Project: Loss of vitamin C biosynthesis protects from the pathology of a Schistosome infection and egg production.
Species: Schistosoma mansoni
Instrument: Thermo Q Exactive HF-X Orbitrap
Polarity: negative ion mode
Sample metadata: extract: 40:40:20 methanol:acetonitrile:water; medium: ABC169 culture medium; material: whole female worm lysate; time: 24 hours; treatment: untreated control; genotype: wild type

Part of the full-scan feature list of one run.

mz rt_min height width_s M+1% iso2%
537.107 8.48 1.1e5 7 - -
203.067 8.50 2.3e6 22 - -
329.030 8.50 1.4e6 9 14 -
174.041 8.50 1.1e6 14 - -
260.999 8.50 3.9e5 13 - -
113.036 8.50 3.7e5 7 - -
173.045 8.50 2.4e5 31 - -
450.173 8.50 2.1e5 8 - -
191.056 8.50 1.8e5 13 - -
255.159 8.50 1.8e5 48 - -
291.083 8.50 1.7e5 11 - -
273.157 8.50 1.6e5 11 - -
271.228 8.50 1.3e5 3 - -
223.028 8.50 1.2e5 16 - -
266.940 8.52 3.4e5 10 - -
120.012 8.52 2.9e5 19 - -
156.998 8.52 2.9e5 65 - -
283.105 8.52 2.4e5 13 - -
375.160 8.52 2.4e5 11 - -
326.049 8.52 1.9e5 8 - -
275.089 8.52 1.4e5 7 - -
296.038 8.52 1.3e5 8 - -
188.963 8.54 1.6e6 8 - -
192.988 8.54 3.4e5 7 - -
115.076 8.54 2.9e5 317 - -
110.987 8.54 2.7e5 5 - -
242.052 8.54 2.5e5 15 - -
325.184 8.54 2.2e5 57 - -
504.165 8.54 1.3e5 22 - -
232.130 8.55 5.0e5 18 - -
164.011 8.55 4.0e5 10 - -
215.027 8.55 3.6e5 9 - -
357.104 8.55 3.5e5 9 - -
173.093 8.55 3.2e5 7 - -
615.154 8.55 2.8e5 8 - -
155.066 8.55 2.6e5 15 - -
169.098 8.55 2.2e5 24 - -
163.050 8.55 1.8e5 11 - -
243.028 8.55 1.5e5 7 - -
309.171 8.55 1.4e5 66 - -
89.040 8.55 1.3e5 37 - -
231.062 8.55 1.2e5 6 - -
396.115 8.55 1.1e5 13 - -
179.052 8.57 1.4e6 13 - -
221.012 8.57 5.9e5 14 - -
334.126 8.57 5.8e5 8 - -
179.014 8.57 3.7e5 53 - -
470.143 8.57 2.9e5 11 - -
284.029 8.57 2.4e5 6 - -
125.026 8.57 2.4e5 11 - -
265.019 8.57 1.7e5 10 - -
77.882 8.57 1.2e5 14 - -
179.060 8.59 1.7e6 7 18 -
239.147 8.59 1.2e6 13 - -
547.168 8.59 9.0e5 9 - -
159.030 8.59 6.5e5 14 - -
129.019 8.59 6.2e5 19 - -
145.051 8.59 6.2e5 13 - -
188.056 8.59 3.4e5 11 - -
140.012 8.59 3.3e5 11 - -
179.036 8.59 3.1e5 9 - -
205.052 8.59 2.8e5 13 - -
123.009 8.59 2.5e5 11 - -
243.058 8.59 2.2e5 7 - -
580.046 8.59 2.0e5 21 - -
83.014 8.59 2.0e5 9 - -
93.046 8.59 1.6e5 9 - -
223.020 8.59 1.5e5 19 - -
113.024 8.61 1.2e6 17 - -
165.022 8.61 1.2e6 17 - -
282.033 8.61 1.0e6 14 - -
165.015 8.61 8.8e5 9 - -
261.059 8.61 8.5e5 11 - -
359.120 8.61 6.5e5 10 - -
199.072 8.61 4.8e5 11 - -
225.391 8.61 4.5e5 16 - -
308.099 8.61 3.9e5 11 - -
225.062 8.61 3.8e5 11 - -
563.182 8.61 3.7e5 22 - -
280.020 8.61 3.0e5 8 - -
445.082 8.61 2.1e5 11 - -
471.079 8.61 2.1e5 11 - -
278.982 8.61 2.0e5 14 - -
300.491 8.61 1.9e5 17 - -
339.200 8.61 1.6e5 25 - -
352.997 8.61 1.4e5 9 - -
99.009 8.63 1.9e6 13 - -
260.023 8.63 9.7e5 11 - -
539.138 8.63 7.5e5 16 25 -
97.029 8.63 5.5e5 9 - -
215.067 8.63 4.7e5 13 - -
177.040 8.63 3.5e5 14 - -
255.239 8.63 3.5e5 7 - -
261.073 8.63 3.0e5 15 - -
311.169 8.63 2.8e5 18 - -
222.062 8.63 2.5e5 5 - -
349.095 8.63 2.2e5 8 - -
77.826 8.63 1.7e5 13 - -
233.082 8.63 1.4e5 15 - -
470.082 8.63 1.3e5 11 - -
206.058 8.63 1.3e5 8 - -
156.994 8.63 1.2e5 25 - -
157.062 8.63 1.1e5 29 - -
141.019 8.65 1.7e6 10 12 -
165.058 8.65 1.3e6 7 9 -
167.023 8.65 1.1e6 21 - -
193.035 8.65 6.8e5 6 - -
237.091 8.65 6.4e5 16 - -
555.154 8.65 6.3e5 13 - -
275.125 8.65 5.2e5 6 - -
225.389 8.65 4.6e5 14 - -
114.936 8.65 4.1e5 43 - -
260.125 8.65 3.8e5 13 - -
77.040 8.65 3.7e5 9 - -
85.029 8.65 3.4e5 10 - -
360.011 8.65 3.4e5 17 - -
317.110 8.65 3.0e5 14 - -
71.014 8.65 3.0e5 8 - -
548.171 8.65 2.9e5 8 - -
95.014 8.65 2.9e5 14 - -
691.211 8.65 2.7e5 13 - -
165.003 8.65 2.0e5 16 - -
154.065 8.65 1.7e5 14 - -
117.056 8.65 1.6e5 26 - -
77.814 8.65 1.4e5 17 - -
179.100 8.67 2.4e6 10 - -
101.025 8.67 1.7e6 7 - -
164.979 8.67 1.5e6 9 8 -
290.099 8.67 1.1e6 10 - -
179.050 8.67 9.0e5 11 - -
171.041 8.67 6.2e5 8 - -
554.158 8.67 4.3e5 11 - -
121.054 8.67 3.9e5 11 - -
179.072 8.67 3.1e5 11 - -
335.079 8.67 2.5e5 11 - -
425.130 8.67 2.3e5 21 - -
242.085 8.67 2.1e5 11 - -
392.565 8.67 2.0e5 11 - -
96.009 8.67 1.7e5 56 - -
401.007 8.67 1.6e5 13 - -
171.077 8.67 1.6e5 8 - -
187.098 8.67 1.5e5 26 - -
274.105 8.69 2.2e6 7 9 -
382.100 8.69 1.5e6 9 20 -
383.120 8.69 8.3e5 22 19 -
126.017 8.69 3.8e5 254 - -
601.139 8.69 3.2e5 13 - -
170.997 8.69 2.4e5 18 - -
544.225 8.69 2.2e5 9 - -
126.028 8.69 2.0e5 13 - -
541.135 8.69 1.9e5 23 - -
201.039 8.69 1.5e5 19 - -
260.089 8.71 2.5e6 13 11 -
122.033 8.71 2.2e6 23 - -
168.991 8.71 1.8e6 9 - -
277.033 8.71 1.2e6 9 - -
361.007 8.71 1.1e6 17 - -
221.060 8.71 6.2e5 17 - -
87.045 8.71 5.5e5 426 - -
93.035 8.71 5.3e5 23 - -
242.078 8.71 5.0e5 10 - -
189.052 8.71 4.5e5 13 - -
673.202 8.71 3.8e5 9 - -
155.004 8.71 3.5e5 26 - -
87.010 8.71 3.1e5 7 - -
347.121 8.71 2.3e5 5 - -
147.946 8.71 1.8e5 22 - -
116.928 8.71 1.7e5 22 - -
245.053 8.71 1.6e5 7 - -
365.051 8.71 1.4e5 73 - -
673.159 8.71 1.2e5 6 - -
503.161 8.72 7.3e5 22 - -
219.062 8.72 7.1e5 16 - -
265.083 8.72 5.8e5 8 - -
274.141 8.72 4.5e5 11 - -
196.073 8.72 4.2e5 8 - -
202.120 8.72 3.0e5 15 - -
299.065 8.72 1.9e5 19 - -
88.025 8.72 1.3e5 34 - -
88.056 8.72 1.3e5 30 - -
112.052 8.72 1.3e5 32 - -
155.038 8.72 1.0e5 18 - -
171.006 8.74 2.6e6 13 4 -
374.157 8.74 1.2e6 13 - -
193.035 8.74 5.7e5 17 - -
457.194 8.74 2.5e5 22 - -
337.001 8.74 2.4e5 19 - -
248.984 8.74 1.9e5 6 - -
129.092 8.74 1.5e5 13 - -
207.051 8.74 1.4e5 11 - -
224.166 8.74 1.2e5 29 - -
101.061 8.76 1.9e6 22 - -
285.019 8.76 2.1e5 10 - -
154.947 8.76 1.8e5 19 - -
131.035 8.78 3.5e5 59 - -
343.995 8.78 3.4e5 11 - -
246.073 8.78 3.3e5 23 - -
201.052 8.78 3.2e5 22 - -
77.040 8.78 2.1e5 8 - -
165.006 8.78 2.1e5 15 - -
